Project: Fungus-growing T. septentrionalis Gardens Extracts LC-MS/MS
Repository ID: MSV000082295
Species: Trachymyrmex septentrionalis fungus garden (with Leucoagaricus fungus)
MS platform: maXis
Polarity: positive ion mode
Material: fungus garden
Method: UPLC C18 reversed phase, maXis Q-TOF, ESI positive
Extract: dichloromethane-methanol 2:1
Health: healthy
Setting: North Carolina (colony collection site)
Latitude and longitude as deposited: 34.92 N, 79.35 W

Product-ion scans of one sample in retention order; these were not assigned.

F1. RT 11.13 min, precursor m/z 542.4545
HIGH [>20%] | 542.4500
MID [5-20%] | 540.2868	538.5282	537.5284	441.3778	411.2297	409.2542	336.9928	336.1067	331.1779	329.2118	290.1736	191.1054
LOW [<5%] | 540.4600

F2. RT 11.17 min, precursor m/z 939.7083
HIGH [>20%] | 939.7084
MID [5-20%] | 937.7512	644.1942	530.2263	311.2419	217.1104
LOW [<5%] | 936.7170	935.7107	935.1644	904.5203	900.9969	894.5739	873.5903	871.0203	867.6614	865.3765	835.0508	806.7288	803.5286	775.4217	725.4763	669.2953	612.2764	534.0198	356.0687	226.9560

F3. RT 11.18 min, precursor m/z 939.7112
HIGH [>20%] | 939.7103
MID [5-20%] | 937.5454	937.0795	912.6300	855.4553	780.4429	623.4979	355.0734	313.1686	166.0590	117.9645
LOW [<5%] | 937.8098	937.6359	936.5441	935.7183	874.0937	843.5558	817.9720	755.6136	722.9661	720.0475	684.4183	558.2759	477.0121	443.2217	337.8629	295.1479	283.2614

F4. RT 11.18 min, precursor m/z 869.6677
HIGH [>20%] | 869.6707
MID [5-20%] | 867.6668	867.5405	865.5529	785.5547	753.4277	711.3135	700.1954	687.8982	666.4819	526.2609	487.3400	425.0218	387.3611	285.2475	268.1252	237.2351	175.0335	151.0755	120.9642
LOW [<5%] | 865.6876	799.7192	797.5119	787.5208	747.5693	746.3617	621.4089	232.9775

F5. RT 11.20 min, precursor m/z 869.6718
HIGH [>20%] | 869.6713
MID [5-20%] | 263.0896
LOW [<5%] | 867.9677	867.7344	867.6115	867.5506	867.0689	866.6776	863.3205	839.4410	821.4746	799.3424	757.4843	732.6038	705.4869	690.9770	658.5187	599.5131	592.4746	570.3235	470.2003	437.2058	420.0956	327.1066	311.1043	297.0869	280.0935	127.0540

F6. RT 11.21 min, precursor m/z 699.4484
HIGH [>20%] | 699.4534
LOW [<5%] | 697.4390	697.3193	697.0060	673.7859	673.4296	667.8455	629.5178	617.6696	587.3759	579.5397	578.5091	576.5146	573.4837	560.7488	530.3323	529.3242	511.1696	507.3613	468.0895	331.0080	330.2696	326.9469	319.1116	225.0986	206.1629	173.1324	165.0861

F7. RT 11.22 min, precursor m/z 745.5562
HIGH [>20%] | 745.5569	743.5890	633.4440
MID [5-20%] | 743.5225	725.8622	725.4730	701.4703	700.4647	635.4460	634.4434	633.3729	522.3073	521.3181	409.1838	392.9457	314.1334	121.9482
LOW [<5%] | 726.1834	725.8372	703.4458	679.0435	590.3900	565.3821	399.3275	392.1891	328.1353	319.2163	265.1890

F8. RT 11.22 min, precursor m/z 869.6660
HIGH [>20%] | 869.6711
MID [5-20%] | 868.1339	867.6291	867.5560	867.4595	867.0638	866.9373	866.4482	823.3488	822.5641	803.4182	786.0077	782.9921	726.4973	703.6617	660.3992	562.5300	404.9760	285.2631	276.0933	233.1714	193.1347	176.1462	144.0482
LOW [<5%] | 854.0173	852.4767	583.3406	570.3892

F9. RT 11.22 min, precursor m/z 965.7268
HIGH [>20%] | 965.7147
MID [5-20%] | 961.6631	945.4529	933.6101	920.7445	701.4546	583.4667	505.3523	504.3102	466.2879	309.2863	299.0280	259.0544	233.1332
LOW [<5%] | 962.3589	921.3140	894.6476	855.6268	853.9064	765.4892	693.0219	665.2410	664.4553	655.2195	398.0875

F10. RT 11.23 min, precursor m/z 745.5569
HIGH [>20%] | 745.5581
MID [5-20%] | 743.5338	741.4356	729.8181	726.1648	702.0478	701.4535	700.4604	636.4584	636.4114	635.4506	634.4352	633.4650	633.4204	610.9390	588.4077	556.9754	521.3101	517.4242	459.3217	439.0191	377.2232	365.1477	364.3478	288.1659	287.1763	195.0020	167.9958

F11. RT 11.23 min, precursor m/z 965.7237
HIGH [>20%] | 965.7257
MID [5-20%] | 963.5364	895.6490	872.0222	825.4680	739.3988	700.4445	639.4622	570.9646	555.2773	505.0260	442.2603	385.2244	309.2765	275.0740	225.1063	167.9891
LOW [<5%] | 900.3026	896.6703	794.5079	702.3155	432.1106	321.2997

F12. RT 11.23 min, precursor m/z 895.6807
HIGH [>20%] | 895.6855
MID [5-20%] | 323.1703	274.1507	248.8340	217.1040
LOW [<5%] | 893.5955	879.6251	857.0363	850.6097	829.9755	823.5488	812.0135	808.8600	803.3420	725.0541	700.4676	660.6848	628.3422	558.2846	452.8279	383.0908	370.1230	349.8874	310.2840	284.2587	276.0905	215.0941	127.0695

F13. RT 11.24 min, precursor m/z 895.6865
HIGH [>20%] | 895.6820
LOW [<5%] | 893.0578	892.8119	892.6783	892.0792	889.1890	861.6473	831.5699	823.5007	771.5981	756.6562	668.6378	661.7703	641.2730	613.4268	549.2202	540.9589	467.1251	448.1369	429.3477	417.2096	383.1703	356.9803	284.2639	283.2650	267.1105	255.1839	238.0012

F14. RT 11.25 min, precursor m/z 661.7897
HIGH [>20%] | 661.7828	659.4324	597.4924	226.9554	167.9996
MID [5-20%] | 659.5415	659.4882	658.5472	643.4298	642.8225	625.0623	605.0241	603.4347	591.4893	583.2554	560.4490	534.9109	493.2061	483.2861	483.2589	467.2958	461.2840	425.2995	421.2183	402.9464	279.0114	246.2212	157.1170

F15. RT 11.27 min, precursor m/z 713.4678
HIGH [>20%] | 713.4638	643.5247	245.0864	219.1729
MID [5-20%] | 711.6474	711.5725	711.4575	711.1517	711.1030	670.9832	643.4617	578.4077	562.3787	524.4900	484.3659	455.2755	399.2327	319.2208	317.2061	273.0894	263.8791	190.9905	184.0191	178.0713	157.1391	151.1276	118.0752	101.0672

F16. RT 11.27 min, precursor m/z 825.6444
HIGH [>20%] | 825.6337	823.5358
MID [5-20%] | 824.0812	823.4894	822.2534	706.5162	559.4594	313.2943	313.1646	210.0540	144.9475
LOW [<5%] | 824.0302	823.6121	822.9575	821.9093	812.2526	785.6602	699.4452	689.0123	688.5654	687.5347	662.4894	629.4418	622.4155	592.8297	544.9935	482.7207	415.2957

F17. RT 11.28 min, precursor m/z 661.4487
HIGH [>20%] | 661.4549
MID [5-20%] | 659.6075	659.5366	659.5072	638.9663	625.4449	601.5026	595.4095	592.5173	591.4846	527.5267	508.3476	459.2404	457.3403	440.0347	372.9339	309.3001	286.2032	285.1642	274.1969	264.1435	255.2098	255.0183	245.0948	233.1902	195.0008	179.1020	109.1036

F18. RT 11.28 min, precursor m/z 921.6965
HIGH [>20%] | 921.6984
LOW [<5%] | 920.0013	919.4564	919.0087	918.7206	901.4769	837.3457	833.9085	821.1780	804.6121	788.2528	751.4447	710.9970	659.1434	639.5353	604.1082	458.8158	445.2885	336.3048	326.1158	309.2767	244.1411	226.9634	205.1234	185.9762	158.9660	119.9262	107.0837

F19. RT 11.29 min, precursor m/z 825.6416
HIGH [>20%] | 825.6393
MID [5-20%] | 823.5607	823.4651	822.5290
LOW [<5%] | 824.0245	823.1891	822.9177	822.2278	792.6453	718.9376	713.8793	700.4404	699.4356	686.9481	655.2853	480.3359	391.2708	389.1549	347.2240	333.1332	295.0978	291.1293	240.0978	239.1067	171.1074	167.0616	162.1005	106.9538

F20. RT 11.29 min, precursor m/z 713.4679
HIGH [>20%] | 713.4702	643.5263	219.1718	163.1109
MID [5-20%] | 711.4317	711.2885	710.5692	644.5212	637.4233	614.5193	596.3916	591.5288	486.3707	435.2924	419.2679	340.1953	328.9981	318.2159	317.2103	307.1458	302.1293	301.1650	301.1348	267.0887	245.0891	208.1222	177.1256	136.0475

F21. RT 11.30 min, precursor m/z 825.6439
HIGH [>20%] | 825.6426
LOW [<5%] | 824.0490	823.8615	823.5505	823.4845	823.1938	822.5531	822.2393	802.5424	740.5970	695.3427	687.5667	653.2327	631.4429	494.0719	483.2383	461.4457	398.9504	351.2017	350.2003	314.9997	284.2661	275.1805	255.2183	240.0484	151.9693	150.1010	149.0923

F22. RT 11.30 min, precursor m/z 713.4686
HIGH [>20%] | 713.4706	643.5229	317.2049
MID [5-20%] | 711.5936	711.4678	650.5452	644.5469	625.5225	542.3430	405.2851	389.2562	360.2786	356.9928	349.1996	335.2169	331.1862	265.1929	245.0933	232.1053	219.1741	186.7920	182.9870	178.1289	177.1703	177.1335	165.1160	96.0879	95.0794

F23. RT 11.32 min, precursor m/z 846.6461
HIGH [>20%] | 846.6362	309.2786	283.2699	117.9617
MID [5-20%] | 844.6081	844.4758	844.4404	844.0616	822.2421	780.3328	734.5217	643.5070	613.5666	604.4460	544.4103	385.2180	372.2815	323.1551	296.0854	277.1599	228.0325	226.9631	223.1846	177.1572	173.0757	167.9860	145.0983	109.0974

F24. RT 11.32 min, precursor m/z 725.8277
HIGH [>20%] | 725.8329	677.4719
MID [5-20%] | 723.9879	722.4697	722.4200	687.5369	687.5012	685.4342	685.3878	682.9852	678.4404	677.5194	664.4734	661.4104	650.5190	603.5171	595.3861	593.3922	591.4880	519.0350	475.3015	438.2886	425.3113	358.2350	220.1043	162.9691	138.1037	129.0678

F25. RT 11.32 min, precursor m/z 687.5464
HIGH [>20%] | 685.4399	661.7615	654.4265	646.9670	619.5131	618.5181	617.5297	590.4584	572.1749	505.3376	505.2704	495.4543	480.9861	431.0277	355.1828	293.7128	207.0292	204.9917	195.0039	165.0921	119.9566
MID [5-20%] | 685.6768	685.3596	641.0186	385.2996	356.2965	287.1771	261.1831

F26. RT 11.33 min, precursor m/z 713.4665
HIGH [>20%] | 713.4648
MID [5-20%] | 711.4925	711.4329	710.4557	710.4152	645.2078	643.5460	582.2994	525.3075	368.9846	363.1835	319.2149	318.2315	317.1909	265.0708	221.1763	219.1813	95.0872
LOW [<5%] | 711.3485	700.3969	612.5084	459.1882	443.2953	439.2464	386.9645	301.1516	207.1070	179.1318

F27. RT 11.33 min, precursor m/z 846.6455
HIGH [>20%] | 846.6429	309.2751	283.2595
MID [5-20%] | 844.6362	844.5479	843.5696	822.5649	803.6091	762.4067	734.5116	734.4258	662.4279	631.4159	630.0439	575.5031	545.0038	492.3592	434.0529	417.3815	416.3434	389.3285	374.1205	310.2639	295.0881	284.2687	281.1094	273.2560	217.1009

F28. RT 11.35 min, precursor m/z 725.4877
HIGH [>20%] | 699.4116	686.4496	679.4609	677.4663	653.5314	538.3876	398.4047	397.3714	343.2422	311.1933	261.0983	215.1415	214.1206	213.1390	161.1362
MID [5-20%] | 705.4517	647.3675	643.9297	639.9440	626.5246	624.5178	619.4904	582.3552	547.3450	327.0774	311.1134	227.0083	148.1104

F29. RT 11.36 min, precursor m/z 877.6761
HIGH [>20%] | 877.6758
MID [5-20%] | 875.5779	875.5063	875.2411	854.7059	817.7130	728.9581	725.1445	701.7502	569.4573	437.2156	226.9491	217.1044	213.1712	199.9982	134.1123
LOW [<5%] | 873.7358	873.2078	815.5409	677.4534	625.5191	595.2449	432.9719	376.2227	339.2741	317.2117	280.9760	183.1869

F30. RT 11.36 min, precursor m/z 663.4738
HIGH [>20%] | 661.7852	661.4508
MID [5-20%] | 661.0690	621.0779	619.4753	604.4490	581.4894	579.9443	421.2999	413.2391	390.3753	329.1131	307.1710	299.2709	268.1378	260.9865	245.0805	235.1093	229.0985	219.1714	200.0721	199.0704	187.1410	163.0696	161.1320	138.1309	117.9584	101.0628

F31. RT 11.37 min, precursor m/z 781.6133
HIGH [>20%] | 781.6133
MID [5-20%] | 779.6005	762.6039	640.4113	594.9261	418.9946	196.1039
LOW [<5%] | 779.5565	777.6411	742.4554	739.4434	715.5683	714.3953	713.4769	712.1530	695.4526	666.4434	647.0872	609.4648	551.3239	523.3155	386.3389	302.1217	286.1487	207.1160	184.0728	146.9803	139.0981

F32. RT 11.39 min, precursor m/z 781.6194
HIGH [>20%] | 781.6160
MID [5-20%] | 779.1934
LOW [<5%] | 779.8407	779.5481	778.6177	744.4600	715.4244	713.4884	713.4553	702.0527	680.5004	613.5416	613.3517	591.4998	415.2404	411.2571	380.3072	355.1879	349.1775	325.2075	313.2117	287.2616	285.0813	284.2940	226.9536	225.1097	219.0442	184.0778

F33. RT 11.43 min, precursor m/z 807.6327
HIGH [>20%] | 807.6307
LOW [<5%] | 805.9735	805.6243	805.5164	805.4761	805.3685	804.8492	772.5648	767.3853	739.4721	666.4297	639.2376	624.8621	604.5468	603.5416	587.6488	568.2733	544.0303	429.3314	426.9647	404.1948	307.1448	221.2269	207.2089	183.0018	169.9850	164.0796	163.1516

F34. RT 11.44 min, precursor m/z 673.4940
HIGH [>20%] | 671.6150	670.4198	632.3937	606.5215	605.5138	289.1530
MID [5-20%] | 671.4807	669.9498	632.4615	631.3783	623.4450	607.5095	605.3699	589.9080	587.5467	581.0319	436.2670	390.3409	387.3463	359.2917	327.3347	283.1122	266.2361	217.0727	166.0305	149.1290	117.0923	113.1270

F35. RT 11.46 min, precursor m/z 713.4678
HIGH [>20%] | 713.4626
MID [5-20%] | 711.4519	317.2068
LOW [<5%] | 710.6727	695.2305	677.1419	631.9117	627.3515	591.5354	589.5804	568.4479	469.1978	441.2081	425.2975	405.3004	395.2432	389.1595	345.1842	247.2303	237.1572	227.1055	225.0876	204.1428	195.0048	161.1334	159.9816	143.1089	129.9958

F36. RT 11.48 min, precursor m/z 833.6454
HIGH [>20%] | 833.6458
LOW [<5%] | 831.6425	830.6009	830.0709	801.0812	796.5942	796.3745	762.2969	745.5195	732.3814	717.3482	636.2827	632.3436	587.5378	586.5806	524.4774	468.9738	461.2266	402.3387	393.1262	310.2711	283.2623	265.0142	258.0033	251.0345	167.9909	137.1345	133.1326

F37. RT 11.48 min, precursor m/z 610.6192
HIGH [>20%] | 327.3322	310.3062	309.3344	299.3024	283.2823	282.2785	281.2936
MID [5-20%] | 609.0613	608.6289	608.5639	565.5505	545.3370	407.2845	393.0248	390.3314	386.3324	329.2562	327.3022	311.3137	286.2633	284.2877	265.1169	231.1051	200.2419	190.1720	126.1232
LOW [<5%] | 608.7651	607.3267

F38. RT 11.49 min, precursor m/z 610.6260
HIGH [>20%] | 310.3069	299.3074	282.2776	281.2922
MID [5-20%] | 609.0904	607.2847	567.5922	566.5766	565.5498	544.0446	480.3563	445.3073	329.2344	328.3445	328.3059	327.3271	311.3080	309.3193	300.3060	295.0617	283.2780	204.9893	133.9789	117.9598
LOW [<5%] | 607.5081	504.0355	315.1704	312.3109

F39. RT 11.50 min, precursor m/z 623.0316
HIGH [>20%] | 623.0396	606.5323	586.4662	558.0244	541.0040	540.0056	476.0010	458.0072	456.0296	381.2717	352.9867	349.9690	311.9655	308.9390	289.9969	270.9868	268.9975	268.9723	212.9733	207.9872	171.9657	168.0013	119.9580
MID [5-20%] | 539.5561	229.9839	225.9383	206.9653	146.9110

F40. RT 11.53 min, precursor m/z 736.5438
HIGH [>20%] | 733.5331	692.4822	691.4821	565.3439	327.0723
MID [5-20%] | 735.0055	734.5098	733.6245	711.4779	699.5551	693.5046	665.4892	593.3672	580.3488	579.3419	567.3501	566.3326	553.9965	544.0098	454.2213	453.2341	453.1994	439.1981	427.3058	403.1897	393.1342	299.0069	112.0464

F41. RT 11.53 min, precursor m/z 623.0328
HIGH [>20%] | 623.0383	540.0021	539.4071	477.9842	475.9962	455.9869	435.9961	329.9549	267.9539	231.0778	186.9561
MID [5-20%] | 587.4930	570.3372	558.9986	558.0169	522.1803	483.2711	478.1160	478.0119	415.9751	413.9794	393.2047	353.9554	353.0380	352.9374	271.9388	186.9866	175.0135

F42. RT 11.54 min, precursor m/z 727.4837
HIGH [>20%] | 727.4861	725.8217	725.4889
MID [5-20%] | 725.6673	725.1756	725.1385	724.6122	686.4405	686.4059	685.4915	685.4462	665.4470	662.3973	627.5338	626.9265	606.3249	603.5280	591.4905	588.4839	583.3302	575.4077	439.0330	415.2392	369.1739	359.2898	350.9958	129.9856	101.0694

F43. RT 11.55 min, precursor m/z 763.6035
HIGH [>20%] | 763.6011
LOW [<5%] | 761.5764	761.4946	760.8556	760.6713	760.5168	745.1656	744.0482	726.4273	725.4856	723.0034	710.0204	705.5112	697.3729	696.9949	579.3657	565.5229	558.9992	536.6120	534.2877	503.4156	453.3307	382.2529	327.0722	319.1178	309.2816	307.1434	173.1226

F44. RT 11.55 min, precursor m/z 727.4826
HIGH [>20%] | 727.4876	725.4927	725.1703
MID [5-20%] | 725.8324	725.0925	724.8448	724.5070	701.4814	686.4478	685.5888	627.0662	595.4089	589.9599	589.5112	588.5948	588.3574	537.4673	465.0323	447.3011	391.9059	391.3062	383.2835	337.1794	303.2704	212.9534	175.9537	120.9538	109.1045

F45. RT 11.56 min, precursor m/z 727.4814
HIGH [>20%] | 727.4819	725.8218
MID [5-20%] | 725.6169	725.5643	725.4929	687.3510	683.0049	649.4842	648.4238	642.0029	606.5444	523.3010	506.9907	331.1873	319.2293	236.1291	211.0244	177.0362	140.1073
LOW [<5%] | 724.5269	724.4764	686.4475	659.5704	627.5169	625.5070	615.5660	190.0072	165.1054

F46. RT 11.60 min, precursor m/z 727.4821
HIGH [>20%] | 727.4911
MID [5-20%] | 725.4821	725.4223	725.2114	724.8396	707.4558	518.0469	442.3492	167.1514
LOW [<5%] | 725.8436	724.5258	712.5333	704.4969	696.5312	686.4335	682.3231	681.8144	655.4083	629.5674	627.5510	580.3959	579.4377	462.3307	417.2457	363.1604	275.1440	245.0911	204.0534

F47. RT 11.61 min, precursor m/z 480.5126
HIGH [>20%] | 480.5075
MID [5-20%] | 478.4960	256.2676	248.1090	241.0288	115.9645

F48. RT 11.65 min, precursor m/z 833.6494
HIGH [>20%] | 833.6473	831.7021
MID [5-20%] | 831.5233	830.4861	829.5582	814.8920	765.4057	734.3665	727.4549	714.4872	707.3481	703.4848	671.4637	665.5107	630.5467	624.2604	623.2748	523.2755	495.2806	461.3031	450.1287	306.0817	258.9250	253.1539	249.1713	185.0038	167.9930
LOW [<5%] | 557.0209

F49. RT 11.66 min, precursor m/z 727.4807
HIGH [>20%] | 727.4797
MID [5-20%] | 725.4716
LOW [<5%] | 725.8408	725.8014	725.3909	723.5978	722.0618	661.5526	658.5449	627.3889	618.9654	588.5419	582.0254	555.3425	425.0081	411.2128	386.2369	373.2615	353.2381	348.0125	320.2848	313.1270	287.1510	269.2249	255.1307	173.1195	164.0367	120.9663

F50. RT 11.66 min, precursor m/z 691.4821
HIGH [>20%] | 691.4843	689.5255	689.2784	680.7759	659.4288	620.4381	579.3579	566.3278	565.3616	561.2850	525.2978	453.2162	439.2014	439.1785	424.1295	327.0795	286.1057	245.1066	164.0352	116.0869
MID [5-20%] | 688.4536	660.3979	555.2644	454.2193	440.2128	391.2784	356.0035	194.9988

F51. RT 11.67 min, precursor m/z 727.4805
HIGH [>20%] | 727.4817
MID [5-20%] | 725.4716
LOW [<5%] | 725.8121	725.5971	725.3810	725.1641	725.1143	724.4612	723.9928	723.5523	720.3770	685.4322	631.5385	626.5126	590.2950	583.3470	571.5026	554.1949	459.1472	433.2506	361.3054	328.9293	296.0317	256.0075	209.1466	188.1424	156.9870	144.0976
